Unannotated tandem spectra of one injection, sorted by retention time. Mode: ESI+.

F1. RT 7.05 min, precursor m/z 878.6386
878.632 = 100.0
133.087 = 38.1
177.113 = 23.7
861.625 = 15.9
171.117 = 15.3
241.131 = 14.0
249.130 = 13.8
543.338 = 13.8
259.153 = 13.6
311.193 = 13.6
363.293 = 12.9
441.344 = 12.9
97.124 = 12.7
509.302 = 12.5

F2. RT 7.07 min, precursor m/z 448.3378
369.294 = 100.0
439.821 = 84.8
133.085 = 57.0
442.299 = 46.7
351.199 = 42.6
340.718 = 40.2
227.239 = 37.3
146.096 = 36.1
155.104 = 34.4
82.990 = 32.8
442.908 = 31.6
124.078 = 29.9
446.248 = 29.5
144.077 = 28.7

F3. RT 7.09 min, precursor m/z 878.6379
878.632 = 100.0
177.112 = 68.7
183.218 = 63.5
468.262 = 53.0
712.997 = 52.2
414.883 = 50.4
158.965 = 49.6
226.949 = 49.6
369.292 = 49.6
741.331 = 48.7
861.674 = 48.7
387.231 = 46.9
391.243 = 46.9
837.552 = 46.9

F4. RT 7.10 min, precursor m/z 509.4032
221.137 = 100.0
311.295 = 95.6
312.302 = 72.6
509.398 = 70.8
133.088 = 68.2
244.086 = 65.5
89.059 = 62.0
178.117 = 62.0
183.215 = 59.3
95.089 = 58.4
286.241 = 55.8
191.176 = 54.9
507.500 = 54.0
283.180 = 53.1

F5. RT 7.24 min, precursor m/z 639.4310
639.428 = 100.0
434.323 = 56.8
163.115 = 54.0
328.225 = 51.1
369.346 = 49.6
299.219 = 48.2
603.444 = 48.2
543.120 = 47.5
611.543 = 46.0
421.155 = 44.6
540.358 = 43.9
302.201 = 42.5
636.384 = 42.5
581.117 = 41.7

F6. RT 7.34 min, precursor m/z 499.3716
89.059 = 100.0
490.857 = 72.9
133.084 = 63.8
491.351 = 51.1
499.371 = 50.0
177.112 = 39.9
384.734 = 37.8
491.846 = 37.6
497.365 = 30.7
243.153 = 29.1
132.078 = 27.5
493.332 = 26.6
287.170 = 26.4
327.764 = 26.4

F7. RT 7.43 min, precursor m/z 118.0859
118.086 = 100.0
115.822 = 8.2

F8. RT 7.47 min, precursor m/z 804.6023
804.604 = 100.0
133.086 = 18.3
177.110 = 16.7
317.130 = 14.1
89.059 = 13.5
471.240 = 13.5
176.099 = 12.6
771.532 = 12.6
788.603 = 12.6
257.109 = 12.5
525.381 = 12.2
184.075 = 11.8
251.161 = 11.8
297.242 = 11.8

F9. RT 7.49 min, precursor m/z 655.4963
655.490 = 100.0
131.072 = 75.8
133.087 = 60.1
229.125 = 50.3
89.059 = 49.0
163.112 = 48.4
96.098 = 46.4
177.116 = 44.4
257.151 = 43.1
201.168 = 41.2
102.126 = 40.5
482.321 = 40.5
415.374 = 38.6
161.113 = 37.9

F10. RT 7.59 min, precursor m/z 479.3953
133.086 = 100.0
283.171 = 87.8
177.116 = 70.4
279.228 = 48.3
162.038 = 43.6
141.160 = 37.2
377.239 = 36.0
221.140 = 34.3
177.145 = 33.7
284.180 = 33.1
392.345 = 33.1
428.358 = 33.1
117.088 = 32.0
189.126 = 31.4

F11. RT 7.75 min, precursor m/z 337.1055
337.107 = 100.0
111.119 = 46.6
319.286 = 33.5
180.137 = 29.2
210.139 = 29.2
335.263 = 29.2
242.848 = 21.7
150.975 = 18.0
297.153 = 13.7
146.151 = 3.7

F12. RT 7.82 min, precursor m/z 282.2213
282.220 = 100.0
148.889 = 37.1
259.326 = 33.3
133.099 = 25.2
176.146 = 24.8
189.870 = 21.4
224.881 = 20.5
255.900 = 18.6
211.134 = 17.1
247.245 = 16.7
148.964 = 8.1
114.080 = 6.7

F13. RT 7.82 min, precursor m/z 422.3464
422.341 = 100.0
195.121 = 84.0
378.323 = 76.5
303.166 = 65.5
385.305 = 59.7
405.365 = 58.8
207.230 = 54.6
171.141 = 50.4
420.270 = 49.6
420.323 = 49.6
289.161 = 47.9
89.057 = 46.2
129.111 = 46.2
385.824 = 46.2

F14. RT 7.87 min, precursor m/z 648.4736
648.473 = 100.0
211.095 = 26.1
646.432 = 19.8
99.083 = 19.5
338.295 = 17.8
179.111 = 17.5
519.424 = 16.5
209.088 = 16.3
345.244 = 16.3
509.432 = 16.3
263.187 = 15.3
427.383 = 15.3
113.099 = 15.0
161.130 = 15.0

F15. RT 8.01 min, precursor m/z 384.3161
384.314 = 100.0
359.186 = 16.8
229.050 = 15.4
300.182 = 14.9
215.034 = 13.8
360.139 = 13.6
361.187 = 13.3
95.083 = 12.9
282.229 = 12.4
92.057 = 12.1
365.254 = 11.0
132.993 = 10.5
147.114 = 10.5
327.220 = 10.5

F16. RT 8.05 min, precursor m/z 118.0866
118.086 = 100.0
106.523 = 28.4
100.075 = 15.6

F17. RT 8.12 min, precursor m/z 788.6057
788.604 = 100.0
201.126 = 40.9
420.249 = 38.1
251.145 = 37.5
125.136 = 36.4
652.376 = 33.5
771.586 = 31.2
393.842 = 30.7
499.304 = 30.7
615.427 = 30.7
309.187 = 29.0
591.398 = 29.0
395.327 = 28.4
487.291 = 27.8

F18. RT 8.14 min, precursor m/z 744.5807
744.582 = 100.0
729.568 = 21.2
727.549 = 18.1
177.145 = 16.3
337.110 = 16.1
119.085 = 15.9
476.823 = 14.1
161.085 = 13.2
305.733 = 13.2
133.087 = 12.1
631.350 = 11.9
483.789 = 11.7
167.102 = 11.5
419.370 = 11.5

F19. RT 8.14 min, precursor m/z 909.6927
455.351 = 100.0
439.350 = 88.3
438.334 = 72.1
201.168 = 63.7
437.340 = 44.7
456.348 = 41.9
291.199 = 41.3
189.197 = 40.8
191.148 = 39.1
906.727 = 38.5
761.186 = 36.9
453.471 = 36.3
421.351 = 35.2
189.163 = 33.5

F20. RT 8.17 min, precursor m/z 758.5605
758.561 = 100.0
417.332 = 92.3
346.871 = 87.2
713.177 = 79.5
211.126 = 78.2
291.199 = 78.2
756.547 = 78.2
178.122 = 77.0
755.575 = 77.0
101.058 = 75.7
184.080 = 75.7
267.157 = 71.8
195.115 = 70.5
241.140 = 70.5

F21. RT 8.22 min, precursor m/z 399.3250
399.320 = 100.0
99.083 = 78.2
118.090 = 59.1
259.246 = 59.1
131.081 = 56.3
193.127 = 56.3
335.227 = 54.5
199.067 = 50.9
137.096 = 49.1
175.153 = 48.2
283.262 = 47.3
173.128 = 46.4
345.237 = 45.5
382.325 = 45.5

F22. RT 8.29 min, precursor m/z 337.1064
337.104 = 100.0
101.062 = 43.9
319.284 = 35.0
247.251 = 34.4
133.099 = 33.8
291.162 = 31.2
97.063 = 29.9
190.909 = 29.9
318.967 = 28.7
251.161 = 28.0
269.864 = 27.4
171.974 = 24.2
319.866 = 24.2
335.231 = 21.7

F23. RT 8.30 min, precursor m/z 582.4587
582.459 = 100.0
579.438 = 27.6
565.423 = 26.6
89.060 = 22.6
243.176 = 22.2
537.438 = 21.9
178.112 = 21.2
565.483 = 20.9
107.088 = 20.5
135.120 = 20.5
205.111 = 20.2
557.465 = 20.2
99.113 = 19.2
170.200 = 19.2

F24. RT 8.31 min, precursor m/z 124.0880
124.087 = 100.0
91.024 = 23.1

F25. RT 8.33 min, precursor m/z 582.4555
582.455 = 100.0
383.370 = 61.2
163.112 = 41.8
388.331 = 39.4
423.303 = 39.4
97.100 = 38.2
327.203 = 37.6
223.126 = 37.1
384.377 = 37.1
280.272 = 35.3
135.113 = 34.1
290.244 = 31.8
324.819 = 31.2
141.164 = 30.6

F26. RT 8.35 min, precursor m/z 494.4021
449.381 = 100.0
167.141 = 63.1
177.104 = 63.1
114.093 = 59.5
494.402 = 59.5
115.111 = 55.9
215.157 = 55.9
267.141 = 55.9
400.753 = 54.1
139.150 = 52.2
383.345 = 52.2
214.155 = 51.4
82.033 = 49.6
143.117 = 49.6

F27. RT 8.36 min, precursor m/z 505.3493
505.347 = 100.0
129.093 = 35.6
113.101 = 28.4
133.099 = 19.2
502.818 = 19.2
135.044 = 18.3
149.030 = 17.7
303.859 = 17.7
221.135 = 17.3
155.109 = 17.0
195.116 = 15.5
321.157 = 15.1
447.833 = 15.1
260.884 = 14.8

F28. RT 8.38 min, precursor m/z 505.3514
505.348 = 100.0
449.319 = 30.2
300.851 = 27.2
467.355 = 26.8
478.347 = 26.4
445.124 = 24.7
503.322 = 23.8
109.101 = 22.1
217.077 = 21.7
379.803 = 21.3
503.366 = 19.6
335.121 = 19.2
229.140 = 18.7
292.167 = 18.3

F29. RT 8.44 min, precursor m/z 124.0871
124.090 = 100.0
110.046 = 28.7

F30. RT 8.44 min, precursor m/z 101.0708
101.070 = 100.0
100.324 = 42.4
100.087 = 16.3

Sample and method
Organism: Homo sapiens
MS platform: maXis
This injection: material: skin swab, Foot; method: C18 positive ESI, maXis Q-TOF; treatment: personal products resumed; clinical group: healthy; time: week 9
Project: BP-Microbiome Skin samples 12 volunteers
